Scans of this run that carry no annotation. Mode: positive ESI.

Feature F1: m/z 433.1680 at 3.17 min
strong (>30%): 433.1688
medium (5-30%): 86.0948 120.0806 129.1011 173.1267 185.1600 289.1201 371.1671 373.1433
weak (<5%): 185.0994 372.1686 374.1441 431.1446

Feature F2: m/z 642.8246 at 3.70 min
strong (>30%): 302.1353
medium (5-30%): 155.0801 205.0789 284.1235 303.1395 401.2048 528.2781
weak (<5%): 70.0657 86.0964 127.0871 156.0868 241.1278 243.1341 286.1571 304.1348 329.1643 399.2318 442.7332 492.2596 612.3021 629.3375 640.3008

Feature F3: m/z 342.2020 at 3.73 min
strong (>30%): 163.0389
medium (5-30%): 86.0959 132.1009 135.0436 145.0278 147.0432 183.1118 185.1659
weak (<5%): 117.0329 245.1898

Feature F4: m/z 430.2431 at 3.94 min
strong (>30%): 216.1226
medium (5-30%): 102.0909 115.0373 120.0793 123.1176 159.0650 217.1253 242.1382 303.0475 430.2420
weak (<5%): 84.0790 86.0960 99.0426 124.1224 145.0546 160.0665 161.0701 166.0858 176.0959 202.1090 283.0580 428.2172

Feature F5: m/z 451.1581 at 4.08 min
strong (>30%): 451.1571
medium (5-30%): 120.0819 129.1016 143.1178 158.1153 217.1314 227.1035 307.1143 389.1566
weak (<5%): 86.0954

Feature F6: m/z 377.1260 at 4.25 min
strong (>30%): 236.0098 377.1257
medium (5-30%): 142.1220
weak (<5%): 86.0595 120.0806 143.1256 193.1404 202.1056 224.0338 227.0365 235.0025 237.0149 238.0076 254.0184 255.0206 306.0108 324.0187 332.1342 347.1424 350.1346 351.1337

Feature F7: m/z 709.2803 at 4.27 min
strong (>30%): 142.1225 355.1440
medium (5-30%): 143.1251 356.1461 357.1430
weak (<5%): 377.1263

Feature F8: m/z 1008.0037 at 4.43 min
strong (>30%): 415.2339 1008.0034
medium (5-30%): 183.1491 211.1429 212.1016 318.1825 325.1863 416.2352 422.2400 535.3273 845.4113 905.4545 905.9603
weak (<5%): 205.1005 309.1548 546.2762 845.9117 906.4517 950.9593 951.4614 951.9677 998.9982

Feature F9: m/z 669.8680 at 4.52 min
strong (>30%): 622.0299
medium (5-30%): 86.0968 143.1158 200.1390 226.1176 244.0928 355.1641 357.1807 454.2266 471.2243 567.3126 623.0377
weak (<5%): 115.0885 473.2820 540.0051 624.3456

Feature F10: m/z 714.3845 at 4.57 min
strong (>30%): 322.1410 583.3212 647.3089
medium (5-30%): 136.0773 171.1483 175.1109 199.1439 227.1008 247.1083 258.1458 326.1732 342.1823 343.1842 358.2123 454.7477 455.2587 473.2050 528.2628 583.8204 584.3206 585.3293 682.3845

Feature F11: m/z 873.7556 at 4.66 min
strong (>30%): 183.1496 188.0701 205.0968 211.1436 415.2339 718.3386
medium (5-30%): 159.0901 169.0974 212.1038 256.1279 318.1802 408.2028 416.2352 465.2217 534.2208 556.2897 605.2561 606.2603 647.3021 690.3470 700.3275 719.3473

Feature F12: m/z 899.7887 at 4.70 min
strong (>30%): 331.1619 428.2152
medium (5-30%): 120.0803 195.1144 199.1833 216.0944 226.1191 314.1375 323.1704 332.1660 386.1242 395.2272 429.2188 526.2704 575.2853 673.3359 799.4117
weak (<5%): 296.1577 365.1086 410.1973 798.9107 896.4426

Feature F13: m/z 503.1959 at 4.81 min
strong (>30%): 272.0665 279.0382 422.1696 422.6706
medium (5-30%): 121.0991 145.0499 200.0453 219.0158 237.0258 255.2109 261.0274 263.0603 363.0580 381.0697 399.1680 417.1925 423.1746 423.6712 431.1773 435.2027 477.2152 503.1949

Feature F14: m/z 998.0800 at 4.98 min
strong (>30%): 258.1088 405.2136 534.2560 998.0786
medium (5-30%): 101.0705 211.1434 231.1699 249.1593 277.1540 292.1287 406.2158 421.1718 441.3070 535.2569 730.3791 730.9554 731.4572 843.4604 882.4974 882.9947 939.0390 939.5389

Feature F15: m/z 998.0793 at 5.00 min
strong (>30%): 249.1594 258.1076 405.2131 441.3077 534.2566 998.0790
medium (5-30%): 101.0702 136.0752 211.1436 231.1686 277.1552 292.1297 421.1685 535.2580 730.3792 730.9493 731.4568 843.4619 882.4927 882.9955 939.0422 939.5406

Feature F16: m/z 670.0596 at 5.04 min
strong (>30%): 622.0279
medium (5-30%): 136.0732 199.1780 227.1756 258.1082 292.1332 421.1761 540.0021 623.0335 647.3391
weak (<5%): 169.1357 211.1429 342.2353 534.2617

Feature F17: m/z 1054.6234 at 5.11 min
strong (>30%): 227.1747 292.1295 421.1714 441.3057 647.3403 1054.6194
medium (5-30%): 136.0751 199.1800 211.1441 258.1079 390.2378 405.2131 407.2646 518.2969 534.2577 619.3448 648.3428 730.9549 843.4609 939.0392 939.5395 956.5464

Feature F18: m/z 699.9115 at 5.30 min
strong (>30%): 277.1539 305.1534 465.7634 479.7594 480.2602 528.2886 528.7908 584.8300 585.3293 699.9105
medium (5-30%): 86.0976 183.1500 211.1433 220.1333 231.1690 278.1544 406.2215 480.7646 570.8401 585.8278 641.3740 641.8732

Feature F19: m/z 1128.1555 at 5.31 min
strong (>30%): 261.1592 374.2442 441.3080 794.4067 1128.1571
medium (5-30%): 211.1427 233.1642 258.1074 262.1621 292.1302 375.2451 405.2115 421.1744 509.3143 534.2553 537.3076 665.3646 795.4116 1012.5781 1013.0710 1069.1141 1103.6193

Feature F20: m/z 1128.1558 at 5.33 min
strong (>30%): 233.1648 261.1595 374.2430 441.3080 794.4079 1128.1561
medium (5-30%): 136.0731 262.1652 292.1306 375.2508 405.2148 421.1731 534.2553 537.3054 665.3633 795.4127 898.5519 990.5305 1013.0774 1069.6161 1094.6630 1103.6125

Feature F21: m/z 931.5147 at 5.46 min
strong (>30%): 86.0967 136.0751 143.1173 169.1335 171.1129 197.1282 211.1447 231.1704 233.1286 261.1240 292.1298 421.1680 441.3067 613.8024 649.3218 649.8243 722.8555 723.3555 734.3725 779.3987 779.9048 921.5001

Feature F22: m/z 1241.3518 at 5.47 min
strong (>30%): 421.1714 441.3079 649.3218 722.8529 730.9534 731.4592 734.3752 734.8790 807.9095 808.4099 864.4500 864.9547 865.4568 920.9891 921.4926 1094.6785 1131.0732 1131.5797 1132.0802 1151.6949 1152.6956 1241.3458

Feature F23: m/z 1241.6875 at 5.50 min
strong (>30%): 231.1688 441.3095 649.3229 649.8243 722.8574 730.9524 731.4547 734.3763 734.8756 807.9072 808.4150 864.4521 864.9521 920.9933 921.4975 1094.6758 1131.0768 1131.5758 1132.0782 1151.6958 1152.6990 1241.6843

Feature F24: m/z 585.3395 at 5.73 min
strong (>30%): 216.1219
medium (5-30%): 123.1171 159.0647 176.0907 202.1069 217.1273 324.2169 371.2167 585.3395
weak (<5%): 242.1389

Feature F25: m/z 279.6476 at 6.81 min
strong (>30%): 104.1071 184.0731
medium (5-30%): 86.0974 112.9922 118.9182 124.9980 131.0012 133.0620 136.9329 149.0121 154.9458 167.0448 172.9538 180.9574 190.9593 198.9683 210.9657 216.9780 228.9756 240.0970

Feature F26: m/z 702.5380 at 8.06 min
strong (>30%): 184.0733
medium (5-30%): 89.0596 133.0844 177.1134 365.1062 503.3057 702.5379
weak (<5%): 124.9992 131.0705 163.0596 175.0977 178.1196 221.1378 239.1476 353.2142 504.3057 601.5181 602.5195

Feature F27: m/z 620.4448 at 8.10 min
strong (>30%): 477.9881 540.0070 558.0179 620.4435
medium (5-30%): 289.9433 331.9538 351.9590 353.9539 393.9712 413.9747 415.9737 455.9881 475.9934 478.9912 541.0064
weak (<5%): 290.9274 292.9200 329.9577 333.9509 457.9834 476.9932 559.0151

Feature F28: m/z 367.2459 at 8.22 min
strong (>30%): 365.1060
medium (5-30%): 185.0425 203.0535 367.2441
weak (<5%): 201.1466

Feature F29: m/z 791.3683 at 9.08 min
strong (>30%): 184.0728 603.5349 604.5391
medium (5-30%): 185.0782 341.3061 605.5405
weak (<5%): 95.0844 109.1010 121.1010 123.1144 135.1161 186.0783 263.2382 265.2516 267.2698 337.2744 339.2888 342.3077 350.2706 351.2699 352.2845 606.5421

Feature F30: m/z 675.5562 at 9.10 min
strong (>30%): 184.0708 575.5024 675.5526
medium (5-30%): 239.2382 263.2343 383.3018 397.3323 419.3112 453.3993 566.5214 576.5094

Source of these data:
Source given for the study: food metagenome
Mass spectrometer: maXis
Sample: material: nesquik chocolate milk; method: dilution 1x
Project: GFOP - subsets - Qemistree
Repository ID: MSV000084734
